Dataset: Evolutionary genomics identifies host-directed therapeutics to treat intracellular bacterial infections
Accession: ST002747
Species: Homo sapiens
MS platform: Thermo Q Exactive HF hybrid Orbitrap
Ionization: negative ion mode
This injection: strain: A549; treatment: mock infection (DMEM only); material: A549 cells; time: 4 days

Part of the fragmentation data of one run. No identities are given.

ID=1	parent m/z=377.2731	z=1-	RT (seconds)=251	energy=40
59.9500[0.569]
61.0120[0.535]
62.4127[0.568]
191.5835[0.672]
301.7867[1.000]
$$$$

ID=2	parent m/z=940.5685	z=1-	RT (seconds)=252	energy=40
76.0017[0.060]
96.9591[0.799]
241.0007[0.089]
265.1440[0.080]
301.7886[0.124]
364.9843[0.080]
448.9318[0.063]
940.5655[1.000]
$$$$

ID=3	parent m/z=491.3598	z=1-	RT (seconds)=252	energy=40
69.8965[0.400]
218.0190[0.461]
301.7800[1.000]
301.8148[0.444]
304.3354[0.463]
$$$$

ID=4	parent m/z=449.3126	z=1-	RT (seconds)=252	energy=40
133.1398[0.407]
151.9756[0.416]
288.0979[0.543]
301.7737[1.000]
$$$$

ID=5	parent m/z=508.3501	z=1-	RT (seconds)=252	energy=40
50.0615[0.138]
55.9942[0.131]
59.0128[0.309]
61.9872[1.000]
126.1292[0.135]
241.9780[0.147]
301.7783[0.517]
374.8909[0.163]
$$$$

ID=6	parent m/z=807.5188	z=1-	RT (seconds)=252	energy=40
78.9579[1.000]
152.9950[0.357]
182.7911[0.273]
217.1481[0.283]
222.9142[0.311]
255.2300[0.315]
267.2320[0.333]
269.2511[0.429]
279.2331[0.317]
281.2481[0.536]
301.7959[0.434]
326.3959[0.343]
716.8179[0.351]
763.9647[0.297]
807.5116[0.932]
$$$$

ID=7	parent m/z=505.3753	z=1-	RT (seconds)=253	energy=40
59.0126[1.000]
331.2698[0.023]
445.3537[0.058]
$$$$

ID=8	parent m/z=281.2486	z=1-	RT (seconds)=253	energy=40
281.1758[0.009]
281.2487[1.000]
$$$$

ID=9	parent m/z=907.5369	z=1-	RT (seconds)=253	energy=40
78.9580[0.828]
96.9682[0.153]
152.9947[0.239]
164.8856[0.100]
235.0756[0.098]
241.0117[0.272]
281.2485[0.414]
301.7929[0.223]
377.7375[0.097]
643.0206[0.110]
907.5340[1.000]
$$$$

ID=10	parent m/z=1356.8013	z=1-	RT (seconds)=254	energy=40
290.0886[0.144]
301.8056[0.065]
332.3231[0.061]
370.0460[0.065]
658.5189[0.068]
772.6496[0.056]
1065.7145[0.123]
1356.7994[1.000]
$$$$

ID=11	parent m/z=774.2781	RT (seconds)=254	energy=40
61.9872[0.061]
85.0265[0.061]
162.2096[0.057]
178.9371[0.059]
279.2340[0.126]
280.2362[0.161]
281.2455[0.094]
282.2509[0.143]
301.8112[0.073]
339.3272[1.000]
498.8254[0.068]
664.3094[0.698]
752.9945[0.067]
$$$$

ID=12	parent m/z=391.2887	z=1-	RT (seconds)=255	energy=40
59.0125[1.000]
301.7794[0.022]
331.2689[0.028]
$$$$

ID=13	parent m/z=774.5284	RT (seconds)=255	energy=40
60.9851[0.037]
61.9872[0.060]
61.9988[0.033]
84.0537[0.039]
90.0110[0.039]
253.2177[0.050]
279.2337[0.101]
280.2385[0.091]
281.2451[0.149]
282.2516[0.145]
283.2562[0.083]
301.7891[0.074]
311.9751[0.102]
339.2940[0.021]
339.3269[1.000]
655.0267[0.050]
664.3102[0.786]
774.5258[0.149]
$$$$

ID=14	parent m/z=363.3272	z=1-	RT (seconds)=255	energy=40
178.1485[0.019]
301.7912[0.035]
340.6906[0.021]
363.3272[1.000]
$$$$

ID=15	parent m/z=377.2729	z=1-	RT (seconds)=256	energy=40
89.1325[0.704]
103.3948[0.758]
301.8067[1.000]
346.0300[0.931]
$$$$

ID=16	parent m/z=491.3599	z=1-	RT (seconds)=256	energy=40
57.3815[0.366]
62.1941[0.367]
71.5927[0.336]
86.4851[0.328]
94.5554[0.329]
95.0638[0.365]
129.4168[0.345]
134.4708[0.401]
142.6910[0.352]
270.2813[0.337]
301.7928[1.000]
$$$$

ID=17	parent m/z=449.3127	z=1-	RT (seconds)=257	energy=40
55.8426[0.232]
100.4775[0.228]
170.4787[0.236]
301.8034[1.000]
411.6494[0.251]
$$$$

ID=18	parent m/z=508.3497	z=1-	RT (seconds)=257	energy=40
58.0237[0.243]
59.0127[0.508]
61.9873[1.000]
68.8816[0.229]
75.1009[0.219]
173.2119[0.272]
245.2977[0.259]
294.0655[0.288]
301.7702[0.287]
301.8044[0.302]
$$$$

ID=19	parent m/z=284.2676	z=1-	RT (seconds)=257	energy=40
58.9080[0.028]
90.9647[0.033]
167.2142[0.034]
197.1117[0.033]
204.9767[0.029]
284.2677[1.000]
$$$$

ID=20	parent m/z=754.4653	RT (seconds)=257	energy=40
59.0127[0.167]
68.9948[0.279]
78.9578[1.000]
118.9918[0.254]
152.9946[0.791]
172.9934[0.154]
255.2328[0.604]
273.8779[0.150]
301.7733[0.170]
301.8072[0.173]
332.9093[0.142]
391.2256[0.259]
484.9845[0.149]
754.4683[0.970]
$$$$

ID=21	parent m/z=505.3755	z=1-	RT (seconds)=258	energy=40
59.0125[1.000]
301.7888[0.029]
331.2671[0.025]
445.3546[0.092]
$$$$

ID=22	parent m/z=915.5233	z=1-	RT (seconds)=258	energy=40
78.9579[0.329]
105.9765[0.138]
152.8029[0.158]
154.1889[0.180]
241.0107[0.314]
253.2175[0.387]
281.2493[0.500]
301.7783[0.198]
502.1452[0.164]
833.5181[1.000]
$$$$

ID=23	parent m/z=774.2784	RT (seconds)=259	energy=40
54.9190[0.268]
131.8484[0.253]
280.2385[0.344]
281.2465[0.562]
282.2519[0.540]
301.7661[0.315]
301.8008[0.352]
311.9753[1.000]
455.4238[0.278]
$$$$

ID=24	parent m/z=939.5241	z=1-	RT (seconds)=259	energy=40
78.9580[0.528]
96.9687[0.134]
255.2329[0.440]
301.7926[0.235]
686.8834[0.120]
857.5210[1.000]
$$$$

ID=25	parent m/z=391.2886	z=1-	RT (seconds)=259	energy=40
59.0126[1.000]
171.8957[0.025]
301.7878[0.102]
365.9334[0.021]
$$$$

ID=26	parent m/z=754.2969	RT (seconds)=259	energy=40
68.9945[1.000]
78.9578[0.333]
112.9845[0.693]
118.9917[0.321]
152.9954[0.177]
162.9816[0.236]
255.2312[0.173]
547.7521[0.091]
$$$$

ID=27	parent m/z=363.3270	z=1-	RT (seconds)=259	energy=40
78.9023[0.027]
153.0595[0.028]
250.0468[0.033]
301.8029[0.121]
363.3270[1.000]
$$$$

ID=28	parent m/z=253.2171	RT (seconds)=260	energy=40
252.2107[0.015]
253.1859[0.028]
253.2171[1.000]
253.2484[0.020]
$$$$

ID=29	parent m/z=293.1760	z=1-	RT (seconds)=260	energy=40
71.0126[0.075]
96.9590[0.145]
136.0883[0.257]
167.8062[0.036]
192.1154[0.220]
193.1589[0.552]
194.9564[0.035]
205.1226[0.066]
220.1466[0.485]
221.1543[1.000]
236.1049[0.672]
236.1301[0.053]
249.1868[0.159]
293.1770[0.504]
$$$$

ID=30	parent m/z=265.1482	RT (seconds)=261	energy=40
58.5909[0.038]
77.6374[0.043]
96.9590[0.995]
265.1481[1.000]
$$$$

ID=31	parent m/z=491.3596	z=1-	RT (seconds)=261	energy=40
234.1375[0.507]
301.7697[0.572]
301.8032[1.000]
427.8778[0.552]
435.4302[0.483]
466.7201[0.516]
$$$$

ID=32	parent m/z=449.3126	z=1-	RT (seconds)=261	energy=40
96.9206[0.166]
152.0015[0.174]
222.0444[0.176]
301.7921[1.000]
$$$$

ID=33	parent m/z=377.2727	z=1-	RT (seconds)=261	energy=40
51.0903[0.862]
59.1713[0.858]
147.8967[0.926]
152.6578[1.000]
175.5512[0.898]
371.6132[0.997]
$$$$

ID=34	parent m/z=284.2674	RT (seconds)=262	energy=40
50.9525[0.036]
203.1862[0.034]
263.2602[0.036]
273.7982[0.036]
284.2678[1.000]
$$$$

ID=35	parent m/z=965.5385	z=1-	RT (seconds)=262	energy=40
78.9577[0.467]
241.0122[0.214]
274.7091[0.101]
281.2492[0.339]
301.7892[0.187]
303.2334[0.142]
303.9268[0.120]
883.5330[1.000]
$$$$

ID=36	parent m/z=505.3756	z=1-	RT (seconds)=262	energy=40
59.0126[1.000]
445.3514[0.070]
$$$$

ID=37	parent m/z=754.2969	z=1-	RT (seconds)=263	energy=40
68.9944[0.034]
78.9576[0.051]
118.9912[1.000]
152.9946[0.039]
162.9812[0.378]
168.9880[0.052]
255.2318[0.026]
301.8037[0.089]
305.0879[0.023]
312.2909[0.053]
489.6954[0.020]
518.2533[0.021]
$$$$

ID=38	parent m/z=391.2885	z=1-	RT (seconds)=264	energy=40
51.0344[0.026]
59.0125[1.000]
156.8411[0.023]
301.7890[0.052]
$$$$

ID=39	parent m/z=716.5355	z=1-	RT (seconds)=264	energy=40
50.0547[0.059]
78.9578[1.000]
128.9875[0.069]
168.0414[0.310]
218.0235[0.061]
301.7725[0.124]
301.8122[0.135]
539.5109[0.079]
659.5145[0.682]
$$$$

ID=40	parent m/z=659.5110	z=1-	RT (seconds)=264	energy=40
78.9577[1.000]
168.0419[0.261]
301.7965[0.022]
659.5135[0.671]
$$$$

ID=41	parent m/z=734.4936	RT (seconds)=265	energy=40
59.0126[0.053]
78.9579[1.000]
96.9683[0.022]
152.9950[0.028]
168.0422[0.272]
169.0457[0.029]
255.2316[0.030]
256.2367[0.021]
647.4553[0.038]
659.5127[0.054]
660.5169[0.666]
$$$$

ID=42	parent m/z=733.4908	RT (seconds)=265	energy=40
59.0125[0.049]
78.9578[1.000]
152.9946[0.047]
168.0423[0.295]
255.2330[0.050]
256.2360[0.038]
646.4529[0.047]
659.5135[0.682]
$$$$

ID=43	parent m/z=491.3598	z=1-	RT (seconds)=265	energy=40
55.3801[0.222]
139.5513[0.280]
145.7332[0.258]
206.3059[0.240]
301.7785[1.000]
313.1660[0.222]
419.2052[0.255]
$$$$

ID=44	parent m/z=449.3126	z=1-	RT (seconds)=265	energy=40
50.7914[0.171]
51.8325[0.177]
71.2335[0.190]
82.2711[0.191]
97.1334[0.188]
107.4614[0.190]
200.8815[0.194]
212.7307[0.164]
301.7956[1.000]
439.5857[0.193]
$$$$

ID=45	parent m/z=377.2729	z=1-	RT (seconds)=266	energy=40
80.9513[0.524]
100.0789[0.554]
171.8479[0.586]
301.8050[1.000]
310.2178[0.566]
$$$$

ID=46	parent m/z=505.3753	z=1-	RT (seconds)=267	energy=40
59.0126[1.000]
301.7934[0.023]
331.2673[0.028]
445.3525[0.085]
$$$$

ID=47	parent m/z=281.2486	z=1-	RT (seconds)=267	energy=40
70.3104[0.011]
281.2485[1.000]
$$$$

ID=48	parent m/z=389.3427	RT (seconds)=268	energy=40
50.9300[0.042]
59.0128[0.122]
235.9182[0.054]
254.9067[0.059]
256.0350[0.060]
301.8009[0.117]
389.3427[1.000]
$$$$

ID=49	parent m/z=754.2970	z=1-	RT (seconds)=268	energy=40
68.9343[0.039]
78.9579[0.097]
89.0643[0.050]
118.9919[0.116]
133.0319[0.054]
152.8916[0.058]
152.9948[0.066]
164.9966[0.060]
168.9884[1.000]
212.9786[0.222]
301.7966[0.219]
312.2914[0.437]
701.4264[0.042]
$$$$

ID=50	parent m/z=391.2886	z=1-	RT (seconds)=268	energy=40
50.3230[0.024]
59.0126[1.000]
63.6640[0.026]
70.5892[0.021]
95.2686[0.021]
107.0409[0.023]
107.4553[0.024]
122.2400[0.027]
130.3989[0.025]
173.4139[0.023]
178.5275[0.022]
301.7755[0.079]
$$$$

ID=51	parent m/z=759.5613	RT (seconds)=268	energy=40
59.0129[0.034]
78.9579[1.000]
96.9688[0.038]
152.9948[0.352]
168.0421[0.151]
253.2174[0.124]
254.2206[0.066]
255.2333[0.079]
267.2335[0.061]
281.2487[0.320]
282.2517[0.201]
301.8087[0.042]
417.2405[0.106]
418.2442[0.110]
435.2547[0.045]
671.4647[0.035]
672.4695[0.355]
685.5284[0.351]
$$$$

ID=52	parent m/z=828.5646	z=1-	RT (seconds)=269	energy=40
78.9580[0.847]
108.8570[0.222]
144.1000[0.202]
152.9951[0.264]
239.2986[0.196]
241.0141[0.288]
241.2172[0.559]
288.2938[0.627]
301.7959[0.322]
376.0484[0.193]
601.0813[0.228]
828.5613[1.000]
$$$$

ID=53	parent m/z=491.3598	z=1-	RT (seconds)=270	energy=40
50.8733[0.212]
53.1818[0.264]
86.4444[0.182]
90.6766[0.196]
103.5052[0.238]
119.2385[0.233]
301.7884[1.000]
324.4937[0.226]
$$$$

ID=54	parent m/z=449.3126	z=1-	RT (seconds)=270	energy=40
70.9605[0.812]
219.8451[0.854]
267.2587[0.876]
301.8012[1.000]
$$$$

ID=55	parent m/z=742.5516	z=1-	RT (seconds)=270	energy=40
78.9578[0.884]
168.0427[0.268]
255.7459[0.051]
301.7957[0.071]
468.5522[0.057]
470.0147[0.048]
685.5282[1.000]
$$$$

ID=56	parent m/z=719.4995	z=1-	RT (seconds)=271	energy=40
78.9580[0.256]
139.8397[0.091]
152.9952[0.111]
199.2161[0.104]
227.2015[1.000]
244.9835[0.090]
253.2184[0.245]
255.2336[0.367]
301.7975[0.395]
477.4261[0.094]
662.4789[0.340]
719.4973[0.176]
$$$$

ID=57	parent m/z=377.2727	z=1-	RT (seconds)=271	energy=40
55.8936[0.707]
221.9499[0.744]
277.0578[0.725]
301.7761[1.000]
$$$$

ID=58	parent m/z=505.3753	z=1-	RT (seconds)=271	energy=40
59.0125[1.000]
301.7990[0.022]
331.2679[0.029]
445.3527[0.081]
$$$$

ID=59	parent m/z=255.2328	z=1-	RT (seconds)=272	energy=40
255.2000[0.018]
255.2329[1.000]
$$$$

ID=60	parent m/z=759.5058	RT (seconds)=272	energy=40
59.0126[0.051]
78.9578[1.000]
122.9842[0.020]
152.9949[0.051]
168.0423[0.281]
281.2479[0.041]
282.2521[0.030]
672.4712[0.063]
685.5292[0.648]
$$$$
